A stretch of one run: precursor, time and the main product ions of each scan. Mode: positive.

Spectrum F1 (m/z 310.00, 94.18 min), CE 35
289.90 100
274.03 57
291.90 47

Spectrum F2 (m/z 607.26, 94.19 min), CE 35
606.87 100

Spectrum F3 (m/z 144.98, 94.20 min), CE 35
144.42 100

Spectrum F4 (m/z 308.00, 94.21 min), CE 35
289.74 100
263.80 21

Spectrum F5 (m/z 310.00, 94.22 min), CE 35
267.33 100
281.77 69
289.00 49
292.85 48

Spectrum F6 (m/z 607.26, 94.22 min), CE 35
606.85 100

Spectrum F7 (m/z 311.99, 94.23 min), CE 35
293.71 100
225.80 21
276.86 12
265.22 12

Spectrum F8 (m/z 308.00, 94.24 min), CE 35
265.80 100
291.31 75
293.18 73
168.88 31
281.85 24
272.11 17

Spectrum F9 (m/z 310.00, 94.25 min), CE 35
281.85 100
291.81 83
268.73 59
251.85 45

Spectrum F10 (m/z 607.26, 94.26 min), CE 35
606.94 100

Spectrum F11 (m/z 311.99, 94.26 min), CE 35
302.73 100
290.70 66
269.83 44

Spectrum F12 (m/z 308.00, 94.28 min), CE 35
307.61 100
280.69 1

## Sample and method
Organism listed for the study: Solanum lycopersicum
Acquired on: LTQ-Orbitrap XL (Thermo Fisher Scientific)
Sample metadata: tissue: fruit; ecotype: Micro-Tom; cultivar: Micro-Tom; organism: Solanum lycopersicum; dev stage: stage 2 fruit
Dataset: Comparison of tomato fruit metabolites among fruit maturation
